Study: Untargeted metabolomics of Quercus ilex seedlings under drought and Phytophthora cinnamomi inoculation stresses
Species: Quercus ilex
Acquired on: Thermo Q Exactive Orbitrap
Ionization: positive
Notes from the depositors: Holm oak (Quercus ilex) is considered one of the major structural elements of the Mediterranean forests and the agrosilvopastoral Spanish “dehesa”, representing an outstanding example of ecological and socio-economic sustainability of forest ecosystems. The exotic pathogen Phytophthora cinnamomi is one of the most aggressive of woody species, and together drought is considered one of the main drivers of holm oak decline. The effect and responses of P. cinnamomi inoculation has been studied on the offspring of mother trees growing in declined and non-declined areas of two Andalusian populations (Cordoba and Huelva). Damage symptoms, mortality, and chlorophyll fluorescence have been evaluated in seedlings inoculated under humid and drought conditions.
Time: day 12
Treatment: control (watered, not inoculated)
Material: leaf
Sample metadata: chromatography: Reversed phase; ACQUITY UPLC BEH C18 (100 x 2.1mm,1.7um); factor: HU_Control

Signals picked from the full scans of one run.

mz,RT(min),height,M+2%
251.1248,7.85,5.8e6,-
227.1037,7.85,2.6e6,-
533.2349,7.85,1.3e6,-
235.1662,7.87,2.2e6,-
125.9860,7.88,7.7e6,-
244.1903,7.88,9.8e6,-
226.1797,7.88,6.6e6,-
351.2134,7.89,3.5e6,-
527.2452,7.89,3.1e6,-
383.2760,7.89,3.0e6,-
535.2504,7.89,1.8e6,-
229.1793,7.89,3.2e6,-
251.1612,7.89,3.2e6,-
429.2813,7.89,1.5e6,-
555.2766,7.91,1.5e6,-
381.0573,7.92,3.1e6,-
359.0753,7.92,3.1e6,-
673.3909,7.92,1.4e6,-
547.2502,7.94,1.9e6,-
381.2603,7.94,1.3e6,-
313.1404,7.95,7.1e6,-
228.1954,7.95,7.5e6,-
250.1772,7.95,5.6e6,-
165.1270,7.95,1.4e6,-
517.2398,7.96,7.0e6,6
805.1724,7.96,1.3e6,-
209.1532,7.97,2.2e6,-
249.1456,7.98,4.2e6,-
277.1769,7.98,1.7e6,-
423.2344,7.99,3.3e6,-
203.1791,7.99,2.1e6,-
125.9860,8.00,8.3e6,-
451.1717,8.03,1.8e6,-
275.1248,8.04,1.3e6,-
84.9594,8.05,1.1e7,-
367.2811,8.05,3.9e6,-
239.1248,8.05,1.8e6,-
521.2711,8.05,1.6e6,-
805.1722,8.06,4.9e6,14
783.1904,8.06,4.6e6,13
497.1431,8.06,1.4e6,-
277.1769,8.07,2.9e6,-
531.3492,8.07,7.0e6,5
291.1948,8.07,2.0e6,-
313.1767,8.08,2.0e6,-
235.1661,8.09,1.6e6,-
439.2292,8.09,1.5e6,-
313.1403,8.10,1.4e6,-
409.1612,8.11,2.0e6,-
385.2915,8.13,2.1e6,-
333.2628,8.16,1.0e7,3
263.0556,8.16,3.3e6,-
297.2418,8.16,3.0e6,-
315.2524,8.16,2.2e6,-
371.2096,8.16,1.8e6,-
279.2313,8.16,1.3e6,-
237.1844,8.17,1.9e6,-
527.2452,8.18,1.3e6,-
531.3493,8.19,8.3e6,5
783.1905,8.19,3.2e6,15
806.1757,8.19,1.6e6,-
671.3752,8.19,4.5e6,-
353.2291,8.19,4.0e6,-
451.3197,8.19,2.2e6,-
521.2711,8.19,2.1e6,-
227.1637,8.19,1.4e6,-
223.0631,8.19,1.4e6,-
251.0585,8.20,2.4e6,-
489.3565,8.20,2.3e6,22
668.4355,8.20,1.6e6,-
283.0848,8.20,1.4e6,-
453.3354,8.20,5.3e6,5
205.1583,8.20,1.4e6,-
473.1771,8.21,4.1e6,-
261.1820,8.22,2.1e6,-
383.2759,8.23,3.5e6,-
329.1352,8.23,1.3e6,-
182.0231,8.23,1.4e6,-
84.9594,8.24,1.2e7,-
184.9851,8.24,2.5e6,-
276.2681,8.25,1.5e6,-
259.0936,8.27,1.9e6,-
203.1791,8.28,3.7e6,-
509.3674,8.28,2.4e6,-
293.2833,8.28,1.5e6,-
125.9860,8.29,8.6e6,-
251.1612,8.30,4.4e6,-
211.1688,8.30,1.9e6,-
193.1584,8.30,2.0e6,-
577.2971,8.32,1.4e6,-
125.9860,8.34,8.5e6,-
555.2765,8.35,4.8e6,-
311.2186,8.37,3.5e6,-
271.2262,8.37,1.8e6,-
255.1560,8.37,1.7e6,-
253.2156,8.37,1.6e6,-
84.9594,8.40,1.2e7,-
273.1529,8.41,1.3e6,-
529.3336,8.42,6.3e6,-
249.1456,8.42,4.7e6,-
249.1092,8.44,1.9e6,-
367.2811,8.44,2.7e6,-
341.2659,8.44,1.4e6,-
537.2659,8.44,1.4e6,-
432.0773,8.46,3.0e6,-
539.1536,8.46,2.0e6,-
279.0986,8.47,1.6e6,-
477.2162,8.47,1.3e6,-
317.1717,8.47,1.4e6,-
191.1426,8.48,2.8e6,-
415.2105,8.48,2.5e6,-
213.1245,8.48,1.5e6,-
437.1925,8.49,9.9e6,4
432.2371,8.49,1.4e6,-
285.1004,8.50,2.7e6,15
271.1210,8.50,2.3e6,-
275.2000,8.50,2.3e6,-
297.1819,8.50,1.6e6,-
84.9594,8.51,1.2e7,-
123.1165,8.51,8.6e6,-
253.0742,8.51,6.8e6,-
183.1375,8.51,2.4e6,-
140.0679,8.51,2.1e6,-
151.1113,8.51,1.3e6,-
497.2134,8.52,2.8e6,-
673.3909,8.52,1.6e6,-
169.1219,8.52,1.3e6,-
181.1218,8.52,2.1e6,-
203.1037,8.52,1.3e6,-
663.3337,8.53,2.9e6,9
367.0780,8.53,2.2e6,-
345.0961,8.53,1.7e6,-
245.1143,8.53,1.1e7,-
105.0332,8.53,3.0e6,-
425.2500,8.53,2.0e6,-
167.0699,8.53,1.5e6,-
127.9790,8.57,1.6e6,-
275.1611,8.58,2.6e6,-
253.1793,8.58,1.4e6,-
365.2654,8.59,1.5e6,-
315.0857,8.59,9.6e6,2
527.3180,8.61,6.4e6,-
555.2765,8.61,2.7e6,-
253.1405,8.61,2.6e6,-
203.1790,8.61,1.7e6,-
432.0774,8.62,3.1e6,-
825.2011,8.62,1.0e7,15
539.1537,8.62,1.9e6,-
129.1271,8.62,1.3e6,-
299.1612,8.63,7.6e6,-
221.1168,8.63,2.9e6,-
277.1793,8.63,1.6e6,-
199.1689,8.64,2.4e6,-
111.1166,8.64,1.8e6,-
437.1925,8.65,2.3e6,-
261.1820,8.67,4.7e6,-
172.1691,8.69,2.7e6,-
194.1511,8.69,1.6e6,-
263.1975,8.69,1.3e6,-
367.2810,8.70,8.1e6,-
369.2967,8.71,3.0e6,-
673.3910,8.71,2.0e6,-
135.0799,8.72,3.4e6,-
462.2475,8.73,2.2e6,-
474.2839,8.74,1.1e7,5
200.2368,8.74,7.3e6,-
460.2682,8.74,7.3e6,5
476.2631,8.74,4.9e6,7
867.3694,8.74,4.2e6,20
247.5955,8.74,3.1e6,-
444.2369,8.74,2.7e6,-
488.2995,8.74,2.2e6,-
219.1738,8.74,1.4e6,-
243.0954,8.75,1.2e7,-
119.0850,8.75,1.2e7,-
446.2526,8.75,8.5e6,4
135.0800,8.75,7.9e6,-
281.1377,8.75,6.5e6,-
434.1840,8.75,3.5e6,-
483.2477,8.75,3.5e6,6
227.0821,8.75,3.3e6,-
458.2524,8.75,2.7e6,-
236.0875,8.75,2.4e6,-
107.0852,8.75,1.9e6,-
252.1006,8.75,1.9e6,-
531.2729,8.75,1.7e6,-
505.1797,8.75,1.6e6,-
165.0753,8.75,1.4e6,-
397.2000,8.75,1.3e6,-
499.1627,8.75,7.6e6,6
299.1483,8.75,2.4e6,-
483.1853,8.75,2.0e6,-
259.1085,8.75,1.4e6,-
817.4328,8.79,2.3e6,-
487.3406,8.79,1.3e6,-
453.1872,8.80,1.4e6,-
181.1218,8.81,1.3e6,-
249.1455,8.81,4.8e6,-
227.1636,8.81,3.1e6,-
419.2394,8.81,1.6e6,-
293.1505,8.82,1.6e6,-
367.2810,8.84,6.6e6,-
359.2184,8.84,1.5e6,-
205.1582,8.84,1.3e6,-
489.3563,8.85,7.3e6,7
296.2191,8.85,7.2e6,-
471.3459,8.85,4.4e6,7
635.4140,8.85,3.1e6,11
881.4188,8.85,2.7e6,15
228.1953,8.85,2.6e6,-
261.1819,8.85,2.2e6,-
814.4931,8.85,2.1e6,15
797.4664,8.85,1.6e6,-
513.3385,8.85,1.3e6,-
275.2000,8.86,2.7e6,-
537.2658,8.87,4.9e6,5
297.1819,8.87,4.6e6,-
511.3385,8.88,1.6e6,-
125.9860,8.89,8.5e6,-
423.2343,8.89,1.4e6,-
817.4330,8.91,2.0e6,-
292.2242,8.92,1.7e6,-
671.3752,8.93,5.5e6,-
635.4142,8.93,3.3e6,9
487.3408,8.93,2.5e6,-
249.1819,8.93,2.3e6,-
469.3303,8.93,2.1e6,-
306.2057,8.93,1.3e6,-
489.3565,8.93,7.6e6,7
277.1794,8.93,6.6e6,-
471.3461,8.93,5.0e6,7
203.1062,8.93,4.7e6,-
161.0957,8.93,3.6e6,-
336.2524,8.93,3.2e6,-
881.4188,8.93,3.0e6,16
539.2820,8.93,3.0e6,-
814.4932,8.93,2.2e6,14
315.1351,8.93,1.9e6,-
322.2369,8.93,1.7e6,-
797.4667,8.93,1.6e6,-
308.2214,8.94,1.4e6,-
513.3385,8.94,2.2e6,-
415.2106,8.97,7.9e6,4
149.0958,8.97,6.2e6,-
354.2842,8.97,4.5e6,-
453.1665,8.97,3.0e6,-
851.3961,8.97,2.0e6,17
359.2395,8.97,6.3e6,-
657.3958,8.99,2.2e6,-
489.3564,9.00,6.2e6,7
471.3459,9.00,4.7e6,-
91.0539,9.00,3.6e6,-
668.4353,9.00,2.4e6,-
735.3612,9.00,3.4e6,9
553.2972,9.00,2.1e6,-
205.1582,9.00,1.6e6,-
76.0737,9.00,1.5e6,-
91.0541,9.01,4.5e6,-
93.0544,9.01,1.3e6,-
91.0523,9.01,1.6e6,-
303.1947,9.02,1.7e6,-
249.1818,9.02,2.8e6,-
671.3752,9.03,9.9e6,-
469.3302,9.03,2.2e6,-
333.2029,9.03,2.0e6,-
487.3408,9.03,1.8e6,-
373.2108,9.04,8.2e6,30
351.2289,9.04,8.2e6,30
361.2940,9.04,3.3e6,-
279.2313,9.04,1.5e6,-
311.1247,9.04,2.0e6,-
241.1768,9.05,3.4e6,-
183.1350,9.05,1.5e6,-
263.1976,9.06,2.1e6,-
292.2241,9.07,3.9e6,-
309.2054,9.07,1.9e6,-
553.2611,9.07,1.5e6,-
221.1167,9.08,2.0e6,-
489.3564,9.09,8.2e6,6
471.3459,9.09,4.9e6,-
735.3614,9.09,3.7e6,9
668.4355,9.09,2.3e6,12
272.2578,9.09,1.4e6,-
553.2969,9.11,2.4e6,-
290.2836,9.11,1.6e6,-
803.4536,9.11,1.4e6,-
235.1688,9.13,8.4e6,-
331.1872,9.14,1.9e6,-
338.2658,9.16,5.7e6,-
299.1612,9.16,1.2e7,2
277.1793,9.16,7.3e6,-
261.1820,9.16,1.6e6,-
161.0957,9.17,1.6e6,-
539.2815,9.17,1.9e6,-
437.1925,9.19,5.2e6,5
365.2655,9.19,1.3e6,-
369.2967,9.20,1.3e6,-
267.1561,9.20,1.3e6,-
599.4083,9.21,3.0e6,11
249.1844,9.22,2.2e6,-
271.1663,9.22,1.4e6,-
343.2948,9.23,4.8e6,-
365.2766,9.23,4.6e6,-
281.1718,9.23,1.7e6,-
345.2030,9.24,8.7e6,3
323.2210,9.24,5.4e6,-
351.2862,9.24,2.7e6,-
657.3959,9.24,1.6e6,-
285.2031,9.25,1.3e6,-
453.3353,9.26,1.7e6,-
339.2499,9.26,4.6e6,-
267.1561,9.27,2.5e6,-
219.1738,9.27,1.9e6,-
391.2446,9.28,1.9e6,-
191.0851,9.28,4.6e6,-
162.9911,9.28,2.2e6,-
277.1194,9.28,2.1e6,-
336.2501,9.29,2.9e6,-
221.1506,9.29,1.7e6,-
803.4537,9.31,3.8e6,13
140.0679,9.31,2.2e6,-
473.3615,9.31,1.6e6,-
338.2658,9.32,6.5e6,-
316.2241,9.33,2.0e6,-
351.2862,9.34,6.2e6,3
242.2836,9.36,4.1e6,-
391.2446,9.36,4.8e6,-
289.1768,9.36,1.9e6,-
249.1845,9.36,1.7e6,-
313.2132,9.37,8.0e6,-
273.2207,9.37,1.6e6,-
301.2133,9.38,1.7e6,-
292.2241,9.39,1.4e6,-
296.2579,9.39,1.3e6,-
363.2497,9.39,1.3e6,-
289.1533,9.40,3.9e6,-
267.1713,9.40,1.7e6,-
228.2681,9.41,3.2e6,-
331.1507,9.42,1.7e6,-
351.0830,9.42,4.0e6,-
329.1013,9.42,3.4e6,-
316.2241,9.42,1.9e6,-
317.1144,9.42,1.7e6,-
318.2398,9.43,9.3e6,-
363.2245,9.43,1.5e6,-
90.9764,9.44,4.0e6,-
291.2289,9.44,1.3e6,-
361.1767,9.44,1.3e6,-
305.2106,9.45,8.4e6,-
278.2474,9.45,2.9e6,-
372.2163,9.46,1.3e6,-
351.0986,9.46,6.8e6,7
91.0538,9.46,2.5e6,-
647.2604,9.46,1.9e6,10
319.2431,9.46,1.8e6,-
316.2840,9.46,1.7e6,-
397.0951,9.46,1.3e6,-
289.1533,9.47,1.9e6,-
365.2655,9.48,2.0e6,-
296.2580,9.48,1.9e6,-
281.1719,9.49,4.3e6,-
613.2761,9.50,3.4e6,8
259.1898,9.50,1.4e6,-
310.2003,9.50,2.6e6,-
347.1329,9.50,1.6e6,-
337.2343,9.50,1.5e6,-
317.1143,9.51,1.1e7,7
363.1106,9.51,8.7e6,-
338.2316,9.51,5.2e6,-
310.2345,9.51,3.9e6,-
324.2161,9.51,3.7e6,-
369.1276,9.51,3.3e6,-
395.1369,9.51,3.1e6,-
288.2529,9.51,2.2e6,-
121.0281,9.51,2.4e6,-
125.9860,9.52,8.4e6,-
273.1817,9.53,1.3e6,-
162.9912,9.53,2.3e6,-
315.1925,9.55,2.6e6,-
383.2032,9.58,3.3e6,-
295.1664,9.58,1.8e6,-
497.3592,9.59,1.4e6,-
280.2630,9.60,7.4e6,-
333.1730,9.60,1.6e6,-
293.1718,9.60,1.3e6,-
222.1824,9.60,1.0e7,-
327.2311,9.60,1.5e6,-
339.1899,9.61,1.4e6,-
293.2082,9.62,4.1e6,-
285.2418,9.62,1.7e6,-
280.2629,9.66,3.3e6,-
269.2081,9.67,1.5e6,-
296.2579,9.69,5.2e6,-
647.3388,9.69,8.3e6,9
431.2547,9.69,3.5e6,-
332.1554,9.69,2.1e6,-
391.2623,9.69,1.8e6,-
373.2518,9.69,1.7e6,-
235.1662,9.69,1.4e6,-
625.3569,9.69,1.4e6,-
